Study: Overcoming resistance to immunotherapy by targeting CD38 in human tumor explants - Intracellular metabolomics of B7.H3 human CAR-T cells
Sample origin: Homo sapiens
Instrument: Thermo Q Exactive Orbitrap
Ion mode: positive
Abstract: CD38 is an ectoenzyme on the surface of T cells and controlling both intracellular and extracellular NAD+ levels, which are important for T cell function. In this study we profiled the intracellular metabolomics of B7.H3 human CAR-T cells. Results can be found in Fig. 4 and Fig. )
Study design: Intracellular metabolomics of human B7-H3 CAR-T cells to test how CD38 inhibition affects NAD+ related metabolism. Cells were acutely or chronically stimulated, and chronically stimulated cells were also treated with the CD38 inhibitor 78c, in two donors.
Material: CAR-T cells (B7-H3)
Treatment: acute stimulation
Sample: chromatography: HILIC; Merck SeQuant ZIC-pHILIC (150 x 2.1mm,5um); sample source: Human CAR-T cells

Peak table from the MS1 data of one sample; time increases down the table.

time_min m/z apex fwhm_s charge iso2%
0.10 145.097 1.0e6 6 - -
0.10 220.120 5.8e5 6 - -
0.10 217.120 5.3e5 6 - -
0.10 184.109 4.2e5 6 - -
0.10 232.120 4.1e5 6 - -
0.10 158.093 3.8e5 6 - -
0.10 219.099 2.9e5 6 - -
0.12 170.093 8.2e5 5 - -
0.12 117.066 7.7e5 5 - -
0.12 169.109 7.5e5 6 - -
0.12 156.077 7.3e5 6 - -
0.12 141.077 6.3e5 6 - -
0.12 102.066 6.1e5 6 - -
0.12 194.104 5.2e5 6 - -
0.12 197.104 4.9e5 5 - -
0.12 116.082 4.6e5 5 - -
0.12 142.061 4.6e5 6 - -
0.12 208.120 4.4e5 6 - -
0.12 209.104 3.5e5 6 - -
0.12 211.119 2.9e5 5 - -
0.38 150.103 3.1e6 5 - -
0.38 141.077 3.1e6 5 - -
0.38 165.114 3.0e6 5 1 -
0.38 165.077 3.0e6 5 - -
0.38 208.119 2.9e6 5 - -
0.38 164.093 2.9e6 5 - -
0.38 207.124 2.8e6 5 1 -
0.38 197.103 2.7e6 5 - -
0.38 206.104 2.6e6 5 - -
0.38 177.114 2.6e6 5 - -
0.38 103.087 2.6e6 5 - -
0.38 202.109 2.6e6 5 - -
0.38 142.098 2.5e6 5 - -
0.38 114.066 2.5e6 5 - -
0.38 131.082 2.5e6 5 - -
0.38 178.109 2.4e6 5 - -
0.38 148.087 2.3e6 5 - -
0.38 102.066 2.3e6 5 - -
0.38 209.103 2.3e6 5 - -
0.38 153.077 2.3e6 5 - -
0.38 164.082 2.3e6 5 - -
0.38 191.093 2.3e6 5 - -
0.38 130.098 2.2e6 5 - -
0.38 232.119 2.2e6 5 - -
0.38 87.092 2.2e6 5 - -
0.38 205.109 2.2e6 5 - -
0.38 116.082 2.2e6 5 - -
0.38 153.114 2.2e6 5 - -
0.38 176.093 2.1e6 5 - -
0.38 184.108 2.0e6 5 - -
0.38 183.124 1.9e6 5 - -
0.38 182.093 1.9e6 5 - -
0.38 183.088 1.9e6 5 - -
0.38 195.124 1.9e6 5 - -
0.38 142.061 1.9e6 5 - -
0.38 129.102 1.9e6 5 - -
0.38 161.082 1.9e6 5 - -
0.38 218.104 1.9e6 5 - -
0.38 211.119 1.8e6 5 - -
0.38 195.088 1.8e6 5 - -
0.38 158.092 1.8e6 5 - -
0.38 99.055 1.8e6 5 - -
0.38 111.055 1.8e6 5 - -
0.38 168.077 1.7e6 5 - -
0.38 188.093 1.7e6 5 - -
0.38 124.051 1.7e6 5 - -
0.38 192.124 1.6e6 5 - -
0.38 234.135 1.6e6 5 - -
0.38 178.098 1.6e6 5 - -
0.38 189.114 1.6e6 5 - -
0.38 216.124 1.5e6 5 - -
0.38 134.071 1.5e6 5 - -
0.38 180.113 1.5e6 5 - -
0.38 223.119 1.5e6 5 - -
0.38 204.124 1.5e6 5 - -
0.38 172.108 1.5e6 6 - -
0.38 141.066 1.5e6 5 - -
0.38 222.135 1.5e6 5 - -
0.38 109.076 1.5e6 5 - -
0.38 89.071 1.4e6 5 - -
0.38 247.130 1.4e6 5 - -
0.38 219.099 1.4e6 5 - -
0.38 236.114 1.4e6 5 - -
0.38 144.077 1.4e6 5 - -
0.38 259.130 1.3e6 5 - -
0.38 224.114 1.3e6 7 - -
0.38 185.103 1.3e6 6 - -
0.38 156.113 1.3e6 5 - -
0.38 233.115 1.3e6 6 - -
0.38 150.066 1.3e6 5 - -
0.38 196.108 1.3e6 5 - -
0.38 238.130 1.3e6 7 - -
0.38 129.066 1.2e6 5 - -
0.38 143.082 1.2e6 5 - -
0.38 196.119 1.2e6 5 - -
0.38 87.055 1.2e6 5 - -
0.38 180.088 1.2e6 5 - -
0.38 171.088 1.2e6 7 - -
0.38 177.077 1.2e6 5 - -
0.38 245.115 1.2e6 5 - -
